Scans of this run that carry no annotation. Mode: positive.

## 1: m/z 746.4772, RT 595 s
115.0724	23
133.0817	45
151.0853	27
238.1389	22
313.1949	25
333.1826	25
347.1992	21
377.2017	31
380.2117	26
403.2309	21
417.2500	24
417.7605	37
419.2563	24
425.2553	22
432.2658	23
463.2790	23
497.2893	25
681.4224	32
682.7692	22
683.1064	24
692.1069	21
697.4414	33
697.7653	42
698.1080	32
698.4457	23
737.4872	22
739.4575	26
743.4643	34
743.7892	26
744.4582	26
746.4756	999

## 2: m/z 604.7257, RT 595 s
79.0610	27
117.0867	26
175.1267	42
313.1873	29
387.2225	33
389.2424	52
419.2583	26
431.2480	34
447.2859	38
448.2747	31
467.2942	30
491.3063	35
516.3262	31
547.3342	25
549.3409	25
550.3403	26
563.3626	30
563.8721	27
572.0253	26
601.4772	24
604.7228	999

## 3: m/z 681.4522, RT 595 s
117.0887	999
133.0813	449
175.1279	483
233.1722	414
313.1891	411
345.2018	424
380.2336	503
389.2393	783
403.2348	387
409.2562	607
432.2552	431
433.2620	540
438.2752	466
447.2769	880
461.2772	679
490.3011	508
491.3061	545
503.3004	379
505.3223	910
506.3266	377
519.3192	411
526.3341	389
563.3575	657
606.8919	377
609.3640	377
621.4025	679
677.7599	922
678.0891	736
678.4396	642
679.4345	593
679.4425	550

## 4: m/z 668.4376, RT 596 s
108.0837	30
117.0865	30
315.1939	15
351.2155	20
352.2062	15
377.2120	13
380.2365	24
389.2432	20
405.2340	14
410.2491	15
431.2704	13
438.2787	14
439.2704	13
446.2756	13
447.2858	35
448.2875	13
460.2786	19
493.2746	13
496.3135	17
497.3073	15
505.3249	29
507.3009	16
563.3776	15
621.4103	18
635.1568	14
668.4368	999

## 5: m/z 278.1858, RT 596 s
80.0601	57
91.0525	246
105.0682	373
106.0707	76
115.0518	177
117.0677	557
121.0266	62
129.0673	236
130.0675	67
149.0225	155
153.0658	122
154.0731	93
155.0834	400
156.0831	143
178.0758	453
179.0826	206
180.0880	100
189.0708	70
190.0746	117
191.0824	999
192.0884	241
193.0963	162
202.0791	64
203.0834	288
204.0885	380
205.0966	650
206.1013	137
207.1098	65
216.0926	69
217.0942	109
218.1054	570
219.1111	216
231.1143	75
233.1292	619
234.1328	97
278.1845	332

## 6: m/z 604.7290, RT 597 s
157.1302	16
233.1662	19
335.2142	20
375.2318	16
377.2058	17
389.2414	29
390.2467	16
402.2525	20
433.2677	19
447.2851	29
460.2839	23
491.3119	29
496.3239	20
505.3247	48
547.3536	21
550.3408	19
601.0552	17
604.7286	999

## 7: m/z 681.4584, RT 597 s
117.0886	917
157.1190	348
177.1095	318
331.2004	391
345.2045	346
374.2202	342
377.2082	460
380.2408	305
389.2443	420
409.2569	292
419.2594	288
432.2578	324
435.2434	396
447.2802	540
448.2913	469
461.2792	314
497.3207	380
505.3231	402
519.8253	417
563.3740	314
569.3661	303
621.4068	346
667.4161	307
677.7650	999
678.1025	906
678.4401	575
678.7700	489
679.4498	480

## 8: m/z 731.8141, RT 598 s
117.0878	19
157.1186	17
191.1265	20
373.2298	20
395.2460	18
417.7629	34
435.2554	19
460.2802	17
490.3059	19
497.3018	17
504.3272	18
507.3047	17
519.3206	28
526.3446	18
541.8377	18
593.3844	22
652.4302	18
668.4363	18
678.1279	19
681.4305	26
682.7776	23
683.1119	37
683.4688	23
685.0919	23
712.1191	17
725.4520	23
729.1237	17
729.4711	19
731.8138	999

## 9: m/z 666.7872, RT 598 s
89.0581	470
115.0723	362
157.1227	529
197.1147	357
233.1770	399
313.1968	510
333.1830	402
342.2135	418
372.2287	534
380.2510	373
381.2347	550
381.7276	386
389.2453	790
391.2315	460
410.2479	663
410.7579	407
429.2715	373
439.2761	872
439.7695	412
447.2899	753
452.2574	357
497.3133	380
505.3322	703
563.3621	396
622.4187	441
623.4015	560
663.0984	544
663.4340	999
664.1025	365
664.1669	407

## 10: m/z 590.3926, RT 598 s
117.0892	29
158.9619	21
176.1279	22
184.0228	24
186.1265	24
255.0380	21
255.1485	23
313.1933	21
331.2052	28
342.2406	20
350.2080	25
380.2435	35
389.2408	44
409.2558	37
409.7560	20
438.2842	31
447.2839	55
487.3280	20
503.3247	21
505.3292	36
506.3344	36
525.8459	33
545.3538	23
563.3817	36
590.3919	999

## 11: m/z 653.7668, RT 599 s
117.0902	17
175.1313	27
186.1214	26
331.2049	20
347.1972	16
359.2168	16
373.2285	18
380.2398	19
387.2314	15
389.2497	39
405.2426	15
417.2624	15
438.2833	19
438.7795	16
446.2787	13
447.2860	31
463.2800	23
467.3002	14
496.3249	18
505.3284	21
506.3292	14
533.8464	14
563.3737	17
619.3965	21
621.4120	35
637.4113	16
653.7667	999

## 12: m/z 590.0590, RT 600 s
108.0845	15
175.1290	17
313.1935	21
331.2072	22
349.1791	15
375.2338	17
380.2422	20
389.2506	28
409.7527	20
438.2843	19
447.2870	78
448.2964	21
491.3152	20
495.3144	26
505.3268	34
506.3399	15
563.3756	20
587.6323	22
590.0603	999

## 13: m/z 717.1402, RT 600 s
89.0568	18
187.1049	19
288.1954	20
323.1955	20
343.1946	24
359.7181	20
381.7300	21
388.2421	20
396.2481	19
403.2406	30
410.7587	18
417.2592	21
424.2686	30
453.2887	18
495.3232	20
511.3324	21
526.3465	20
548.8638	23
651.4177	22
668.1093	18
668.7766	24
669.1164	25
695.4496	18
709.4512	23
714.7956	19
715.1241	25
717.1406	999

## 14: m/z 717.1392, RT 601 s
117.0883	47
133.0841	20
172.0999	14
233.1712	18
361.2213	14
403.2459	14
410.2514	13
417.2489	16
419.2523	15
431.2580	16
446.2804	15
461.7825	15
463.2797	17
475.2982	22
477.2963	15
482.3078	20
504.3190	23
505.3257	16
591.3749	15
621.4134	16
623.3868	13
668.7709	15
669.1090	15
682.9386	16
688.4150	13
697.4664	14
714.4557	19
715.1093	13
715.4347	13
717.1391	999

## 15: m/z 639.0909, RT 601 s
108.0827	16
117.0878	21
145.0898	16
175.1304	26
186.1189	18
215.1453	17
233.1748	23
337.2052	15
371.2374	17
380.2410	23
389.2509	38
405.2434	27
409.2584	20
419.2619	17
447.2904	41
453.2942	27
463.2790	17
477.3045	20
482.3065	33
482.8130	15
505.3289	38
521.3226	18
540.3455	17
593.3803	24
621.4155	23
623.5287	16
636.3842	15
636.6473	15
637.4140	19
639.0901	999

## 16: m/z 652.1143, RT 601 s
117.0899	609
175.1292	612
186.1231	557
233.1711	538
313.1931	379
331.2123	494
347.1971	447
359.2178	357
371.2447	401
373.2301	376
389.2424	634
390.2522	486
405.2413	491
417.2604	365
433.2663	414
446.2752	370
446.7903	392
447.2888	999
468.3103	379
475.2952	401
504.3200	376
504.8263	626
505.3274	999
519.3143	403
533.3451	692
562.3562	414
563.3712	672
579.3511	483
622.4158	387
637.4100	431

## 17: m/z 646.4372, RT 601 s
99.0791	341
117.0886	911
133.0895	394
233.1714	308
301.1790	310
331.2045	473
347.1993	406
351.2258	438
359.2187	390
371.2324	454
371.7359	403
380.2401	417
388.2434	888
389.2494	556
395.2409	394
405.2413	357
406.2443	327
409.2636	438
438.7812	410
446.2871	573
446.7836	410
447.2864	999
467.2998	308
474.2896	301
475.2999	874
475.8038	318
503.3169	376
504.3228	390
505.3237	547
506.3363	378
511.3287	306
521.3218	318
525.3421	310
554.3617	352
563.3651	454
641.4197	297

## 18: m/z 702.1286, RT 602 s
115.0739	22
117.0870	55
133.0840	25
157.1185	22
175.1336	49
194.1168	22
373.2283	20
388.2402	22
389.2423	21
417.2547	25
424.7752	27
463.2890	25
477.2935	21
505.3376	23
540.3383	22
607.3938	20
621.4086	24
638.7578	23
653.3937	27
653.4330	30
653.7674	39
654.1056	62
682.6825	23
695.4678	23
699.9272	25
700.1154	21
702.1281	999

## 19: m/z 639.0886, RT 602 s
108.0849	12
117.0890	27
186.1206	14
233.1711	14
331.2051	17
351.2236	14
371.2346	18
380.2346	13
389.2455	14
409.2628	12
419.2523	28
424.2640	21
447.2869	34
448.2945	13
467.3022	21
467.8062	13
477.2993	15
505.3255	21
511.3349	12
540.3436	15
563.3655	20
590.3864	12
621.4068	13
623.9290	13
637.4056	18
639.0889	999

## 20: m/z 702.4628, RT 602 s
108.0829	15
115.0718	14
117.0893	16
175.1320	17
206.1436	15
375.2254	25
389.2463	25
409.2600	19
417.2611	19
417.7664	15
419.2535	18
424.2682	18
433.2710	35
445.2689	17
447.2866	34
460.2790	18
464.2784	15
477.2902	16
533.3456	17
535.3402	18
561.3496	15
563.3664	15
593.3759	23
621.4105	17
654.0895	38
682.4448	16
699.1999	23
699.4308	15
699.7234	15
702.4620	999

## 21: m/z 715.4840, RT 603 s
89.0562	355
115.0725	374
117.0904	555
175.1330	407
177.1102	440
338.2002	376
363.1922	513
373.7328	397
380.2379	686
389.2461	642
396.2380	386
403.2451	355
409.2631	642
433.2678	447
439.7668	404
447.2846	564
467.8009	355
483.2971	407
505.3268	637
563.3693	552
564.3752	383
665.4307	409
668.4321	360
669.0999	362
671.4131	458
671.6733	477
709.4545	390
711.4435	353
711.7951	721
712.1252	416
712.4517	999
712.7950	371

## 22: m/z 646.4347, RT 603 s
117.0896	435
175.1311	458
231.1568	300
289.1541	373
313.1964	309
331.2025	329
343.2439	273
347.1995	388
380.7375	514
388.2344	529
389.2458	999
405.2451	432
409.2498	394
417.7603	508
438.2816	338
445.2653	379
446.2765	523
447.2860	502
453.2787	359
463.2812	361
475.2978	426
475.5728	303
475.8051	385
496.3248	370
503.3103	508
504.3227	573
505.3246	611
516.3425	314
533.3439	309
546.3655	270
620.3953	279
644.4325	309

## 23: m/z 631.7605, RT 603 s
117.0887	722
147.1011	617
313.1935	387
322.2037	457
331.2078	473
337.2018	410
343.2015	401
361.2151	545
366.2253	351
371.2356	711
373.2315	387
380.2424	351
386.7470	399
389.2461	567
395.2438	999
409.2643	368
409.7552	351
419.2530	440
420.2606	360
424.2666	811
424.7666	382
438.2823	360
447.2850	609
453.2891	551
453.7892	570
460.2934	351
467.3040	360
467.8007	340
477.2968	484
482.3100	401
482.8109	371
496.8294	349
540.8617	349
569.3741	459
604.4056	338
621.4133	739

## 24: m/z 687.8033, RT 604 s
99.0791	24
117.0892	23
172.1092	27
173.1279	26
177.1114	22
233.1786	30
313.2028	22
405.2535	26
422.2780	23
447.2947	30
453.2999	26
453.8058	22
460.3048	21
477.3166	33
482.3253	24
482.8223	29
505.3407	40
517.3481	24
535.3478	24
569.8899	23
639.0983	34
639.4330	27
639.7645	37
665.4514	24
672.1919	22
679.4667	27
684.7618	24
687.8008	999

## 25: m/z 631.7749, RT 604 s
117.0913	464
158.9686	245
175.1332	627
233.1753	280
277.1976	252
303.1784	351
328.2086	276
331.2137	257
361.2242	386
366.2329	323
366.7337	396
375.2392	276
380.2470	999
389.2575	370
409.2697	391
419.2663	579
424.2776	478
424.7779	306
429.2888	285
438.2869	695
447.2996	530
453.2967	716
453.8008	271
460.3022	311
477.3080	240
482.3250	420
496.8282	295
511.3399	469
511.8497	261
525.3497	271
525.8511	252
535.3604	311
536.3464	311
554.3689	283
593.3961	264
621.4369	323

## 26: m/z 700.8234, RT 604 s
115.0745	690
117.0915	810
175.1371	999
233.1774	703
255.1573	548
313.2005	687
342.2238	618
373.2366	561
374.2217	524
390.2627	531
403.2607	664
409.2644	618
429.2864	697
438.2909	521
447.2969	886
453.2920	544
461.2910	524
475.3099	581
497.3242	607
505.3324	654
549.3660	501
563.3823	839
577.3759	521
621.4217	700
653.4504	578
653.7715	640
679.4673	953
697.4675	909
697.8036	584
698.1319	561
698.4915	863

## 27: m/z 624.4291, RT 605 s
117.0927	38
157.1221	47
247.9320	37
255.1565	45
331.2097	30
331.9585	32
361.2208	35
389.2530	39
409.2695	31
415.9788	30
431.7849	34
438.2871	40
447.2935	64
448.3081	35
475.9936	46
477.9890	52
505.3427	32
540.0139	111
558.0234	43
621.4327	33
622.0349	741
624.4262	999

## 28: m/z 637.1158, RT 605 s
342.2158	508
361.2236	889
386.2470	535
389.2554	784
395.2552	789
409.2682	592
438.7905	618
439.2888	570
447.2926	955
453.7963	771
505.3388	828
525.3665	758
545.3751	500
563.3816	999
593.3875	688
634.4291	705
634.7661	491
634.9086	495
635.1661	740

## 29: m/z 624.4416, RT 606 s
175.1381	21
317.2054	22
329.9806	21
331.2210	29
349.9712	34
373.2437	34
375.2496	30
393.9815	37
402.7682	21
409.2823	28
432.3020	23
433.2910	29
438.3021	30
447.3105	35
460.3221	20
461.3149	30
476.0179	30
478.0071	40
496.3317	22
505.3461	28
540.0250	86
558.0309	45
607.4319	40
618.8404	22
621.4335	49
622.0494	463
622.4371	29
624.4418	999

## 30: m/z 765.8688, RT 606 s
99.0820	24
117.0945	17
133.0894	18
151.0920	23
316.1921	20
333.1916	17
366.2534	21
374.2379	19
389.2572	18
405.2549	17
410.2658	19
417.2662	22
424.2800	22
425.2669	18
432.2910	17
461.3079	22
463.2978	18
482.8269	22
490.3225	24
526.3569	20
551.3530	24
555.3707	17
637.4405	17
711.4997	21
711.8365	18
716.8270	39
717.1678	54
717.5020	50
717.8406	35
718.1573	20
718.5073	20
722.8339	21
757.4591	20
762.8566	22
764.3013	17
765.8699	999

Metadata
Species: Mus musculus
Instrument: maXis
Study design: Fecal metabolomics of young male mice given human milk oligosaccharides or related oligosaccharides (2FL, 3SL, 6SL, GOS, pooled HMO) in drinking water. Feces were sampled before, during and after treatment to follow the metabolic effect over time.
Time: d1 before treatment
Treatment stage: Pre-treatment
Method: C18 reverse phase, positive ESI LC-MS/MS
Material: feces
Treatment: drinking water only (control)
